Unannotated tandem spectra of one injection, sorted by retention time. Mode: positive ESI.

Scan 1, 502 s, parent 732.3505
strong (>30%): 271.1487 287.1474 397.2151 419.2294 463.2547 507.2760 507.7757 515.2768
medium (5-30%): 471.2469

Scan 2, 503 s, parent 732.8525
strong (>30%): 419.2287 449.2344 463.2457 463.2641 493.2615 507.2752 507.7796 515.2773

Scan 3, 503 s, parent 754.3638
strong (>30%): 375.2046 419.2305 427.2212 449.2410 463.2624 485.2741 485.7728 529.2839 529.8000 537.2889

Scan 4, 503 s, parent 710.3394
strong (>30%): 271.1553 287.1485 375.2011 441.2371 485.2679 485.7634 493.2670 551.3052 658.3615

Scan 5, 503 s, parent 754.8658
strong (>30%): 271.1515 419.2351 441.2418 449.2369 485.2509 485.2761 493.2573 507.2772 529.2911 537.2932

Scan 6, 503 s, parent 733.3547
strong (>30%): 375.1943 419.2258 427.2183 449.2419 463.2595 507.2753 515.2724
medium (5-30%): 441.2345 493.2573 680.3768

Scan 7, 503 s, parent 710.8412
strong (>30%): 271.1513 331.1742 397.2098 419.2281 441.2402 485.2571 485.7680 493.2619

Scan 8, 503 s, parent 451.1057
strong (>30%): 191.0384 327.1111 335.2144 369.1504 371.1537 371.1723 411.2338
medium (5-30%): 329.1331 330.1679 373.1171

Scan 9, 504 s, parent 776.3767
strong (>30%): 287.1447 309.1795 463.2428 551.8071 559.6442 594.8120 650.0029 673.5514 696.3639 724.7401

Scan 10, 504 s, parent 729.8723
strong (>30%): 271.1514 419.2231 441.2380 463.2526 471.2470 507.2791 507.7763 508.2847
medium (5-30%): 493.2653 515.2618

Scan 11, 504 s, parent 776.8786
strong (>30%): 357.1512 386.1534 463.2472 493.2860 507.2820 516.2711 547.4242 679.8392 710.3781 767.9248

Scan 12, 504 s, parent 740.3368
strong (>30%): 437.1763 710.3903 710.8954 711.3903
medium (5-30%): 438.1772 438.2047 543.2849 543.3057 634.5298 722.3124

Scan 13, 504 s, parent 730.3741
strong (>30%): 251.1426 271.1524 397.2180 419.2227 463.2602 463.7486 471.2567 507.2768 507.7861 515.2905

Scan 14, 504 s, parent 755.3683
strong (>30%): 271.1526 397.7190 463.2604 471.2563 485.2646 529.2941 537.2845 537.7903 688.3808 702.8969

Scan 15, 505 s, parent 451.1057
strong (>30%): 371.1623
medium (5-30%): 168.0412 304.2953 327.0587 364.2155 371.1844 372.1779 373.1677 413.2576 413.2726

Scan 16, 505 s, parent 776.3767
strong (>30%): 373.1221 465.3061 507.7951 644.3207 678.3880 695.9504 709.3818 733.4277 744.5335 745.5427

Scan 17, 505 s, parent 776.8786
strong (>30%): 169.0805 403.2376 587.8810 688.3913 701.5632 710.9033 721.4155 729.0176 744.5517 756.8004

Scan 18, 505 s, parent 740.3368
strong (>30%): 710.3973 710.8886 711.3979
medium (5-30%): 411.0984 543.2873 544.2953 683.8799 688.3704 710.9248 711.9070

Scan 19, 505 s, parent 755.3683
strong (>30%): 271.1572 357.1438 493.2815 528.0193 551.2966 552.3220 666.3665 666.8542 687.3713 688.3848

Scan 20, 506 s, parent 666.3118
strong (>30%): 271.1518 375.2081 397.2137 419.2215 441.2428 449.2394 463.2505 614.3356 614.8439

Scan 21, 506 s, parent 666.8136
strong (>30%): 271.1530 353.1900 397.2142 441.2395 449.2328 463.2534 614.3369

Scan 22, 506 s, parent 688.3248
strong (>30%): 271.1545 375.1994 463.2524
medium (5-30%): 419.2191 463.7514 471.2375 471.2638 636.3506

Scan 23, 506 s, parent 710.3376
strong (>30%): 271.1530 397.2122 419.2350 463.2539 485.2653 485.7661 658.3702

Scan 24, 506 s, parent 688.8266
strong (>30%): 271.1501 375.2025 419.2184 463.2518 471.2474

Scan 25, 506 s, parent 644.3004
strong (>30%): 271.1537 287.1469 331.1755 375.1982 419.2266 419.7268 427.2251 592.3214 592.8274

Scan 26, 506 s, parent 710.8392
strong (>30%): 271.1540 375.2054 419.2200 441.2324 441.2506 471.2535 485.2640 644.8593

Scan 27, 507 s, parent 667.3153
strong (>30%): 353.1833 375.1992 397.2107 405.2060 427.2344 441.2396 441.7406 449.2378 463.2524 614.3394

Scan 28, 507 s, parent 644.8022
strong (>30%): 287.1440 331.1709 375.2006 419.2230 427.2191 592.3214

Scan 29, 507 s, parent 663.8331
strong (>30%): 271.1516 331.1771 375.1957 397.2114 405.2143 441.2400 441.7369 449.2368 463.2520 614.3336

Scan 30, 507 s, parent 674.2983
strong (>30%): 644.3533 644.8571
medium (5-30%): 184.0696 251.1456 257.1380 280.2629 507.1529 644.8323 645.3611 652.3402

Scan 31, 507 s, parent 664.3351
strong (>30%): 271.1514 331.1753 353.1786 375.1959 397.2129 419.2297 441.2385 441.7334 463.2560 614.3346

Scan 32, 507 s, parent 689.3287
strong (>30%): 271.1509 331.1724 375.2037 375.7114 383.2018 419.2263 427.2236 463.2526 463.7600 471.2502

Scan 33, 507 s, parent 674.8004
strong (>30%): 184.0736 644.3550 644.8445
medium (5-30%): 177.1105 262.2521 271.1553 280.2661 630.3134 645.3534 645.8625

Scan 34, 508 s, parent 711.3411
strong (>30%): 184.1072 271.1479 310.3071 311.2940 419.2294 432.2610 471.7471 644.8421 659.3132 694.6714

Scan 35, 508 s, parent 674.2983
strong (>30%): 644.3518 644.8560
medium (5-30%): 162.0431 184.0638 195.0637 622.3311 630.3032 644.3873 645.4051 645.8537

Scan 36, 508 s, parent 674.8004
strong (>30%): 644.3519 644.8521 645.3494
medium (5-30%): 162.0427 184.0733 185.0983 251.1442 280.2793 396.4240 645.3830

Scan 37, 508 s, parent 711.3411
strong (>30%): 170.0993 282.2822 311.2924 383.7010 392.6765 485.2669 578.3374 644.3693 644.8546 692.5690

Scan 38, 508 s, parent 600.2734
strong (>30%): 271.1544 287.1459 375.1974 383.1949 548.2980

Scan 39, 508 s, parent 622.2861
strong (>30%): 271.1510 331.1750 397.2133 419.2226 570.3087

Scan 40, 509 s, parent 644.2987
strong (>30%): 271.1530 287.1469 331.1725 375.1998 419.2253 427.2175 592.3300 592.8262

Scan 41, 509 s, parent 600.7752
strong (>30%): 331.1730 375.1991 548.2996

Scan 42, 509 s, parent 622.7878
strong (>30%): 271.1506 287.1466 331.1723 353.1841 397.2190 405.2108 419.2267 570.3073 570.8116

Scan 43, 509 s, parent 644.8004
strong (>30%): 271.1551 331.1731 375.1995 419.2172 419.7286 427.2172 592.8257

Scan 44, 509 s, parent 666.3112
strong (>30%): 282.2811 311.2959 427.2278 441.2424 441.2629 568.3066 614.3564 614.8338 622.8423 650.6492

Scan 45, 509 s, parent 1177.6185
strong (>30%): 551.3120 727.4108

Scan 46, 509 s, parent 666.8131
strong (>30%): 283.2619 309.2772 311.2946 449.2325 600.3285 614.3279 650.6478
medium (5-30%): 331.1769 441.2283 441.7413

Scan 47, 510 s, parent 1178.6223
strong (>30%): 375.2040 639.3539 727.4064 727.4345

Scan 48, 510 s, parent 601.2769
strong (>30%): 271.1541 287.1470 331.1704 375.1995 548.2885 548.7977

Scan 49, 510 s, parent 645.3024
strong (>30%): 271.1536 331.1681 375.1969 419.2373 419.7141 427.2190 428.2352 463.2521 551.3008 592.3333

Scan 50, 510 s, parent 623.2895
strong (>30%): 271.1550 287.1457 353.1858 375.1998 397.2082 405.2048 419.2256 524.2791 570.3062 570.8166

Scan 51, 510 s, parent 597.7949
strong (>30%): 243.1201 271.1476 287.1458 331.1656 331.1789 375.2017 383.1958 502.2668 548.2939 548.7936

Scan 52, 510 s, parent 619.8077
strong (>30%): 271.1549 287.1461 331.1700 375.2013 397.2119 405.2097 419.2247 463.2601 570.2949 570.3172

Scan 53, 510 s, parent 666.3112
strong (>30%): 282.2812 283.2600 311.2975 600.3153 650.6639
medium (5-30%): 284.2699 285.2524 300.2942 600.3451 646.2960

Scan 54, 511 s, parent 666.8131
strong (>30%): 282.2825 283.2548 283.2628 311.2891 311.3020 650.6569
medium (5-30%): 185.0816 264.2642 449.2391 617.8181

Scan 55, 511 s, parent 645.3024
strong (>30%): 250.2552 264.2714 267.0444 271.1540 308.0991 419.2293 419.2475 419.7340 427.2576 578.8201

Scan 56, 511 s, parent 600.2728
strong (>30%): 271.1543 287.1456 331.1699 375.1947

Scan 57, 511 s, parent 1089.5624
strong (>30%): 463.2506 639.3528 655.3614

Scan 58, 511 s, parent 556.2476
strong (>30%): 331.1746 504.2650 504.7666

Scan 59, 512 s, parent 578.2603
strong (>30%): 353.1845 526.2812

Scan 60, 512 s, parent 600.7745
strong (>30%): 287.1456 375.2045 397.2123 548.2993 551.3084

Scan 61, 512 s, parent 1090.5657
strong (>30%): 243.1186 287.1466 551.3037 611.3359 639.3518

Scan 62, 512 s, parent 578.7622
strong (>30%): 243.1188 271.1549 353.1897 375.2005 428.2145 480.2476 526.2748 526.7835

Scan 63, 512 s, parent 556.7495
strong (>30%): 287.1481 331.1731 428.2112 496.2484 504.2766

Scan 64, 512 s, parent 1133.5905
strong (>30%): 595.3397

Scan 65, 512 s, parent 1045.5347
strong (>30%): 507.2801 595.3292

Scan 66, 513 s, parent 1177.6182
strong (>30%): 271.1472 505.0585 551.3078 559.5532 657.3604 665.0012 728.4089 744.4211 934.1321 1001.5517

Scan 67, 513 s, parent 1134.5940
strong (>30%): 331.1761 419.2254 479.2607 683.3883 699.3782

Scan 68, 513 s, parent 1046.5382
strong (>30%): 419.2242 507.2926 595.3354

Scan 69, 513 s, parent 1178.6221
strong (>30%): 258.9342 432.4324 587.1976 623.8127 641.3696 669.4673 727.3908 791.4151 979.5006 1178.6224

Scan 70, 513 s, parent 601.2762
strong (>30%): 177.1118 271.1598 332.1841 397.2048 397.7172 419.2190 559.2358 582.5308
medium (5-30%): 184.1098 463.2569

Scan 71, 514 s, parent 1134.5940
strong (>30%): 155.0680 198.1216 215.1266 230.1072 471.1666 507.2814 595.3481 647.2466 804.9602 845.4207

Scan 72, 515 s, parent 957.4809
strong (>30%): 507.2837

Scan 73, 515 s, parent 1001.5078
strong (>30%): 551.3067

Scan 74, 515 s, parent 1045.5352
strong (>30%): 595.3354

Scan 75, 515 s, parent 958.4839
strong (>30%): 243.1217 331.1772 419.2264 507.2826

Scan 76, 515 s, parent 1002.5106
strong (>30%): 287.1471 375.2009 551.3092 567.3013

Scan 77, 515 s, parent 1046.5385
strong (>30%): 200.1065 214.1159 243.1174 507.2770 595.3351 611.3188

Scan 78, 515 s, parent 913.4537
strong (>30%): 287.1470 463.2543

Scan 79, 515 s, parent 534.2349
strong (>30%): 331.1701 357.1455 357.1597 371.0996 410.1265 411.1427
medium (5-30%): 369.1071 428.2088 481.7573 482.2585

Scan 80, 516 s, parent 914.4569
strong (>30%): 287.1465 375.1962 463.2530 479.2490

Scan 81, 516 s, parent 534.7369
strong (>30%): 317.1704 357.1432 370.1120 371.1012 408.7952 411.1275 412.1295 427.6812 449.1853 482.2484

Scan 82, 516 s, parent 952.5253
strong (>30%): 225.1281 251.1430 329.1888
medium (5-30%): 177.1140 226.1326 253.1573 253.1701 269.1515 327.1759 373.2159

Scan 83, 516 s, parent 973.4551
strong (>30%): 523.2524 913.5051 914.5048 914.5303

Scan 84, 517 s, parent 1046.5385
strong (>30%): 257.1289 271.1538 292.1290 300.1827 428.1703 515.2368 565.0111 611.3483 749.8488 848.5701

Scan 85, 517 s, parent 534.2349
strong (>30%): 264.2672 357.1488 369.1026 370.6723 379.2462 410.1349 412.1327 413.1299 453.7804
medium (5-30%): 412.1143

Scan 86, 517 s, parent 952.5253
strong (>30%): 177.1147 225.1268 251.1443 329.1895
medium (5-30%): 159.1140 251.1303 252.1475 253.1575 330.1878 373.2169

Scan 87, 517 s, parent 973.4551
strong (>30%): 216.0800 230.0917 312.3067 357.1519 435.1940 524.2548 682.1223 913.4888 913.5216 914.5063

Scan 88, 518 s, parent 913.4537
strong (>30%): 463.2507

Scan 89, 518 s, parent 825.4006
strong (>30%): 287.1465

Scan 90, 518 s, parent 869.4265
strong (>30%): 199.0948 243.1204 419.2247

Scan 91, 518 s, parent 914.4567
strong (>30%): 214.1147 271.1565 287.1441 463.2634

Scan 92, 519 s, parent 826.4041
strong (>30%): 200.1029 271.1514 287.1495 375.1975 391.1983

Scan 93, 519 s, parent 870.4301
strong (>30%): 199.0928 243.1204 271.1507 331.1740 419.2267

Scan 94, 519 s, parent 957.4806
strong (>30%): 151.1041 177.1227 309.2854 310.3267 311.2845 312.2995 335.2740 386.9337 507.2867 874.6483

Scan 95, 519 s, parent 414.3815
strong (>30%): 396.4191
medium (5-30%): 378.4079 397.4236
weak (<5%): 352.3946 366.4099 367.4135 379.4116 398.4263

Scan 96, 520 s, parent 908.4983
strong (>30%): 283.2649 284.2650 311.2886 311.3040 312.2978
medium (5-30%): 251.1383 329.1948
weak (<5%): 257.0202 285.2762 576.4222

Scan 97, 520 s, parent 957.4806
strong (>30%): 244.1124 300.9786 309.2649 311.2921 351.2106 536.7654 610.1187 625.8173 630.4000 702.3824

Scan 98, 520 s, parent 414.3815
strong (>30%): 396.4191
medium (5-30%): 366.4095 378.4107 397.4234
weak (<5%): 352.3941 367.4154 379.4098 398.4287

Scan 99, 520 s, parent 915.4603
strong (>30%): 282.2870 326.3041 357.1566 364.0233 490.1878 525.2996 591.5747 604.3236 915.4688
medium (5-30%): 211.0618

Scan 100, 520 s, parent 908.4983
strong (>30%): 283.2626 284.2667 311.2954 312.2988
medium (5-30%): 285.2695
weak (<5%): 251.1537 255.2350 313.3055 382.3335 825.4569

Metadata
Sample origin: Zostera marina
Extract: leaf surface, isopropanol dipping
Method: UPLC-QTOF DDA MS/MS, 1 uL injection
Material: leaf
Dataset: Zostera 171106 CDWpeak 150-1200mz
Tags: seagrass
